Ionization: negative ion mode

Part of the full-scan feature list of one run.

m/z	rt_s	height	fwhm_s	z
312.728	771	8.1e0	4	-
309.177	771	1.6e1	6	-
163.868	771	9.1e0	6	-
159.875	772	1.4e1	9	-
161.866	772	9.1e0	7	-
144.910	772	7.9e0	4	-
250.145	772	1.3e1	6	-
201.805	773	9.1e0	11	-
311.174	773	4.1e1	11	-
137.007	773	2.7e1	4	-
325.186	774	1.0e1	5	-
104.914	774	7.5e0	4	-
134.895	774	3.0e1	7	-
174.829	775	6.3e1	22	-
138.872	775	3.9e1	11	-
308.693	775	7.1e0	13	-
888.680	775	2.2e1	5	-
197.806	776	4.7e1	5	-
140.871	776	1.3e1	5	-
300.260	776	1.1e1	3	-
887.681	777	3.1e1	6	-
314.734	777	1.6e1	5	-
293.181	777	1.2e1	3	-
486.280	778	2.3e1	8	-
127.873	778	1.6e1	10	-
306.701	778	9.1e0	5	-
197.808	779	5.2e1	36	-
161.863	779	9.9e0	6	-
104.911	779	8.1e0	5	-
134.882	779	5.7e1	4	-
889.713	779	1.2e1	5	-
141.868	779	9.1e0	5	-
117.927	780	2.3e1	14	-
112.983	780	1.5e1	8	-
118.899	780	7.1e0	5	-
159.870	780	1.5e1	4	-
162.839	781	4.4e1	8	-
138.871	781	3.8e1	22	-
405.266	781	2.9e1	4	-
160.843	782	4.8e1	27	-
887.702	782	3.2e1	16	-
176.828	782	1.4e1	5	-
201.799	782	7.1e0	4	-
164.837	782	1.9e1	5	-
140.867	782	1.9e1	5	-
199.809	783	2.8e1	4	-
353.192	783	1.1e1	4	-
279.173	783	1.0e1	3	-
299.261	783	3.7e1	5	-
102.915	783	1.1e1	6	-
888.711	785	2.8e1	8	-
136.870	785	4.4e1	5	-
143.864	785	8.1e0	3	-
153.876	786	8.5e0	4	-
199.805	787	3.1e1	19	-
264.163	788	2.0e1	3	-
321.222	788	1.3e1	6	-
279.164	789	9.6e0	5	-
180.864	789	2.2e1	4	-
161.870	789	1.4e1	6	-
208.824	789	1.1e1	6	-
137.010	790	2.9e1	7	-
134.888	791	5.6e1	5	1
162.839	791	4.4e1	22	-
264.166	791	2.7e1	5	-
137.006	791	2.4e1	8	-
316.734	791	1.8e1	5	-
486.291	792	2.7e1	11	-
102.946	792	1.6e1	5	-
102.910	792	1.1e1	5	-
637.160	792	1.0e1	3	-
888.700	792	3.4e1	4	1
128.928	793	7.4e0	13	-
163.865	794	1.2e1	4	-
118.904	794	1.0e1	4	-
182.862	794	1.9e1	6	-
361.056	794	1.2e1	8	-
117.927	795	2.4e1	6	-
311.173	795	1.9e1	5	-
314.722	795	1.3e1	5	-
140.868	796	2.2e1	7	-
161.864	796	1.5e1	6	-
127.868	796	1.7e1	5	-
144.908	796	1.2e1	5	-
112.982	796	8.1e0	3	-
184.865	796	7.2e0	4	-
114.934	797	1.0e1	7	-
134.880	797	6.2e1	6	-
102.947	797	1.3e1	6	-
901.667	798	1.3e1	5	-
887.687	798	5.0e1	4	-
713.186	798	8.1e0	3	-
318.726	799	1.7e1	4	-
100.926	799	3.4e1	9	-
136.877	800	6.2e1	7	1
405.264	800	4.3e1	4	-
888.696	800	3.1e1	3	-
316.728	800	1.6e1	9	-
465.326	800	1.5e1	4	-
140.866	801	1.9e1	6	-
